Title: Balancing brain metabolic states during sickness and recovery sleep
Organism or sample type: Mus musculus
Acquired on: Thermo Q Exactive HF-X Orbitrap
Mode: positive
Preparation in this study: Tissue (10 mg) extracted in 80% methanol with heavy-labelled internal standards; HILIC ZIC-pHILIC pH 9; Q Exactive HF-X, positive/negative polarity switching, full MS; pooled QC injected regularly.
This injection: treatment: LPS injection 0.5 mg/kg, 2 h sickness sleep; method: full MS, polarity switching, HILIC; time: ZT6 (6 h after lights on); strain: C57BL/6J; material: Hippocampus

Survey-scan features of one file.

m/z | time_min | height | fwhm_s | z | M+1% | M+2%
239.139 | 22.07 | 5.0e6 | 59 | - | - | -
171.113 | 22.07 | 3.3e6 | 82 | - | - | -
85.076 | 22.07 | 1.7e6 | 5 | - | - | -
132.102 | 22.07 | 1.5e6 | 126 | - | - | -
85.076 | 22.24 | 1.3e6 | 7 | - | - | -
98.071 | 22.24 | 7.3e5 | 7 | - | - | -
103.087 | 22.24 | 3.8e5 | 9 | - | - | -
110.071 | 22.24 | 3.2e5 | 8 | - | - | -
114.066 | 22.32 | 3.3e6 | 21 | - | - | -
194.084 | 22.40 | 2.2e6 | 23 | - | - | -
104.071 | 22.42 | 2.9e6 | 32 | - | - | -
130.159 | 22.42 | 1.5e6 | 113 | - | - | -
114.066 | 22.61 | 3.2e6 | 17 | - | - | -
98.071 | 22.63 | 6.6e5 | 5 | - | - | -
104.071 | 22.68 | 3.0e6 | 17 | - | - | -
171.113 | 22.74 | 3.8e6 | 38 | - | - | -
194.084 | 22.76 | 2.3e6 | 17 | - | - | -
130.159 | 22.80 | 1.6e6 | 28 | - | - | -
98.071 | 22.80 | 8.8e5 | 8 | - | - | -
112.087 | 22.80 | 5.2e5 | 5 | - | - | -
140.082 | 22.80 | 4.8e5 | 5 | - | - | -
217.107 | 22.82 | 2.3e6 | 34 | - | - | -
85.076 | 22.86 | 2.9e5 | 5 | - | - | -
110.071 | 22.86 | 2.6e5 | 9 | - | - | -
239.139 | 22.95 | 4.9e6 | 14 | - | - | -
207.124 | 22.95 | 7.7e5 | 239 | - | - | -
194.084 | 22.97 | 2.5e6 | 14 | - | - | -
149.023 | 23.01 | 5.5e6 | 55 | - | - | -
124.097 | 23.05 | 1.8e6 | 75 | - | - | -
112.087 | 23.09 | 6.7e5 | 5 | - | - | -
85.076 | 23.09 | 6.6e5 | 5 | - | - | -
98.071 | 23.09 | 6.5e5 | 6 | - | - | -
110.071 | 23.09 | 6.2e5 | 5 | - | - | -
122.071 | 23.09 | 3.5e5 | 5 | - | - | -
97.076 | 23.09 | 3.4e5 | 5 | - | - | -
111.092 | 23.09 | 2.7e5 | 3 | - | - | -
104.071 | 23.11 | 3.5e6 | 11 | - | - | -
194.084 | 23.11 | 2.6e6 | 8 | - | - | -
239.139 | 23.13 | 4.7e6 | 11 | - | - | -
83.060 | 23.24 | 1.6e6 | 91 | - | - | -
85.076 | 23.24 | 1.5e6 | 3 | - | - | -
110.071 | 23.24 | 4.4e5 | 5 | - | - | -
97.076 | 23.24 | 2.6e5 | 5 | - | - | -
124.097 | 23.28 | 1.4e6 | 8 | - | - | -
171.113 | 23.32 | 4.2e6 | 54 | - | - | -
194.084 | 23.34 | 2.8e6 | 13 | - | - | -
239.139 | 23.39 | 4.7e6 | 22 | - | - | -
104.071 | 23.39 | 3.5e6 | 5 | - | - | -
130.159 | 23.39 | 1.9e6 | 32 | - | - | -
104.070 | 23.47 | 3.5e6 | 7 | - | - | -
85.076 | 23.47 | 1.7e6 | 7 | - | - | -
110.071 | 23.49 | 3.7e5 | 7 | - | - | -
98.071 | 23.51 | 9.2e5 | 6 | - | - | -
124.097 | 23.55 | 1.3e6 | 6 | - | - | -
104.071 | 23.66 | 3.5e6 | 8 | - | - | -
194.084 | 23.68 | 3.0e6 | 21 | - | - | -
239.139 | 23.72 | 5.0e6 | 7 | - | - | -
171.113 | 23.74 | 4.3e6 | 7 | - | - | -
104.070 | 23.74 | 3.9e6 | 5 | - | - | -
130.159 | 23.74 | 2.0e6 | 22 | - | - | -
124.097 | 23.81 | 1.5e6 | 9 | - | - | -
104.071 | 23.83 | 3.7e6 | 7 | - | - | -
114.066 | 23.83 | 2.5e6 | 15 | - | - | -
239.139 | 23.89 | 4.7e6 | 15 | - | - | -
98.071 | 23.89 | 9.5e5 | 5 | - | - | -
85.076 | 23.89 | 7.0e5 | 5 | - | - | -
110.071 | 23.89 | 4.7e5 | 5 | - | - | -
122.071 | 23.89 | 2.9e5 | 5 | - | - | -
104.071 | 23.95 | 3.8e6 | 11 | - | - | -
171.113 | 23.99 | 4.4e6 | 15 | - | - | -
85.076 | 23.99 | 9.8e5 | 5 | - | - | -
194.084 | 24.01 | 3.3e6 | 16 | - | - | -
190.107 | 24.01 | 1.2e6 | 98 | - | - | -
114.066 | 24.10 | 2.4e6 | 5 | - | - | -
118.086 | 24.10 | 2.4e6 | 57 | - | - | -
130.159 | 24.12 | 2.2e6 | 21 | - | - | -
104.070 | 24.14 | 4.1e6 | 11 | - | - | -
132.102 | 24.22 | 1.3e6 | 17 | - | - | -
190.107 | 24.25 | 1.4e6 | 11 | - | - | -
217.107 | 24.27 | 2.2e6 | 46 | - | - | -
104.071 | 24.31 | 4.1e6 | 6 | - | - | -
130.159 | 24.31 | 2.3e6 | 13 | - | - | -
132.102 | 24.31 | 1.4e6 | 9 | - | - | -
190.107 | 24.39 | 1.5e6 | 8 | - | - | -
104.071 | 24.41 | 4.5e6 | 13 | - | - | -
125.071 | 24.41 | 4.0e6 | 208 | - | - | -
85.076 | 24.50 | 1.2e6 | 5 | - | - | -
103.087 | 24.50 | 3.4e5 | 6 | - | - | -
98.071 | 24.54 | 9.2e5 | 7 | - | - | -
112.087 | 24.54 | 6.2e5 | 6 | - | - | -
140.082 | 24.54 | 5.4e5 | 5 | - | - | -
73.076 | 24.54 | 4.4e5 | 6 | - | - | -
137.082 | 24.54 | 3.6e5 | 7 | - | - | -
165.077 | 24.54 | 2.5e5 | 5 | - | - | -
212.099 | 24.56 | 3.4e5 | 7 | - | - | -
104.070 | 24.58 | 4.5e6 | 6 | - | - | -
124.097 | 24.60 | 1.4e6 | 10 | - | - | -
217.107 | 24.64 | 2.1e6 | 32 | - | - | -
125.071 | 24.67 | 3.9e6 | 15 | - | - | -
132.102 | 24.67 | 1.6e6 | 62 | - | - | -
85.076 | 24.77 | 2.6e6 | 5 | - | - | -
103.087 | 24.77 | 7.1e5 | 6 | - | - | -
112.087 | 24.77 | 6.2e5 | 5 | - | - | -
110.071 | 24.77 | 5.5e5 | 5 | - | - | -
76.039 | 24.77 | 2.6e5 | 7 | - | - | -
190.107 | 24.79 | 1.8e6 | 25 | - | - | -
239.139 | 24.81 | 4.9e6 | 65 | - | - | -
85.076 | 24.90 | 4.4e6 | 5 | - | - | -
83.060 | 24.90 | 2.1e6 | 15 | - | - | -
98.071 | 24.90 | 1.7e6 | 6 | - | - | -
103.087 | 24.90 | 1.2e6 | 7 | - | - | -
112.087 | 24.90 | 9.9e5 | 5 | - | - | -
110.071 | 24.90 | 9.7e5 | 5 | - | - | -
99.055 | 24.90 | 9.6e5 | 6 | - | - | -
84.056 | 24.90 | 7.7e5 | 5 | - | - | -
97.076 | 24.90 | 5.9e5 | 5 | - | - | -
140.082 | 24.90 | 5.3e5 | 6 | - | - | -
122.071 | 24.90 | 5.1e5 | 5 | - | - | -
76.039 | 24.90 | 3.3e5 | 7 | - | - | -
87.055 | 24.90 | 3.2e5 | 6 | - | - | -
128.082 | 24.90 | 3.1e5 | 5 | - | - | -
137.082 | 24.90 | 3.0e5 | 5 | - | - | -
101.035 | 24.90 | 2.9e5 | 7 | - | - | -
163.098 | 24.90 | 2.6e5 | 3 | - | - | -
128.118 | 24.90 | 2.6e5 | 5 | - | - | -
115.087 | 24.90 | 2.5e5 | 6 | - | - | -
104.071 | 24.92 | 4.9e6 | 21 | - | - | -
125.071 | 24.92 | 3.8e6 | 19 | - | - | -
118.086 | 24.92 | 3.7e6 | 53 | - | - | -
171.113 | 24.94 | 5.1e6 | 55 | - | - | -
190.107 | 24.94 | 1.8e6 | 18 | - | - | -
171.113 | 25.02 | 4.7e6 | 10 | - | - | -
194.084 | 25.02 | 4.3e6 | 65 | - | - | -
104.071 | 25.08 | 5.0e6 | 7 | - | - | -
85.076 | 25.08 | 1.8e6 | 5 | - | - | -
98.071 | 25.08 | 7.8e5 | 5 | - | - | -
103.087 | 25.08 | 6.3e5 | 8 | - | - | -
112.087 | 25.08 | 5.6e5 | 5 | - | - | -
110.071 | 25.08 | 3.8e5 | 5 | - | - | -
85.076 | 25.19 | 1.1e6 | 5 | - | - | -
212.089 | 25.21 | 2.5e5 | 6 | - | - | -
149.023 | 25.25 | 5.5e6 | 100 | - | - | -
124.097 | 25.25 | 1.5e6 | 7 | - | - | -
104.071 | 25.29 | 5.2e6 | 9 | - | - | -
239.139 | 25.29 | 4.8e6 | 17 | - | - | -
190.107 | 25.29 | 1.9e6 | 42 | - | - | -
194.084 | 25.30 | 4.3e6 | 17 | - | - | -
135.102 | 25.32 | 2.6e6 | 6 | - | - | -
98.071 | 25.34 | 2.6e6 | 5 | - | - | -
112.087 | 25.34 | 1.7e6 | 5 | - | - | -
166.097 | 25.34 | 1.3e6 | 349 | - | - | -
140.082 | 25.34 | 1.3e6 | 5 | - | - | -
110.071 | 25.34 | 1.1e6 | 5 | - | - | -
122.071 | 25.34 | 9.4e5 | 5 | - | - | -
151.097 | 25.34 | 6.6e5 | 5 | - | - | -
165.077 | 25.34 | 6.6e5 | 9 | - | - | -
149.082 | 25.34 | 6.1e5 | 7 | - | - | -
136.087 | 25.34 | 5.6e5 | 9 | - | - | -
97.076 | 25.34 | 5.6e5 | 5 | - | - | -
126.066 | 25.34 | 5.4e5 | 5 | - | - | -
125.082 | 25.34 | 5.3e5 | 5 | - | - | -
138.066 | 25.34 | 5.3e5 | 5 | - | - | -
163.098 | 25.34 | 4.9e5 | 7 | - | - | -
152.082 | 25.34 | 4.8e5 | 5 | - | - | -
176.093 | 25.34 | 4.1e5 | 6 | - | - | -
167.093 | 25.34 | 3.7e5 | 6 | - | - | -
202.108 | 25.34 | 3.1e5 | 7 | - | - | -
155.093 | 25.34 | 3.0e5 | 11 | - | - | -
218.103 | 25.34 | 2.9e5 | 11 | - | - | -
148.087 | 25.34 | 2.5e5 | 5 | - | - | -
111.092 | 25.34 | 2.5e5 | 5 | - | - | -
85.076 | 25.36 | 1.2e6 | 5 | - | - | -
103.087 | 25.36 | 3.8e5 | 11 | - | - | -
98.071 | 25.46 | 1.8e6 | 6 | - | - | -
140.082 | 25.46 | 9.1e5 | 6 | - | - | -
113.071 | 25.46 | 8.2e5 | 6 | - | - | -
84.056 | 25.46 | 8.0e5 | 6 | - | - | -
110.071 | 25.46 | 6.1e5 | 6 | - | - | -
137.082 | 25.46 | 5.3e5 | 7 | - | - | -
122.071 | 25.46 | 4.9e5 | 6 | - | - | -
87.055 | 25.46 | 3.9e5 | 6 | - | - | -
128.082 | 25.46 | 3.9e5 | 6 | - | - | -
126.066 | 25.46 | 3.5e5 | 7 | - | - | -
179.093 | 25.46 | 3.1e5 | 8 | - | - | -
154.098 | 25.46 | 2.5e5 | 7 | - | - | -
239.139 | 25.48 | 4.5e6 | 8 | - | - | -
85.076 | 25.48 | 9.5e5 | 3 | - | - | -
112.087 | 25.48 | 7.6e5 | 7 | - | - | -
73.076 | 25.48 | 6.1e5 | 9 | - | - | -
124.097 | 25.61 | 1.2e6 | 6 | - | - | -
135.101 | 25.65 | 2.7e6 | 21 | - | - | -
112.087 | 25.70 | 6.8e5 | 8 | - | - | -
85.076 | 25.90 | 1.2e6 | 5 | - | - | -
103.087 | 25.90 | 3.2e5 | 5 | - | - | -
104.071 | 25.91 | 5.2e6 | 7 | - | - | -
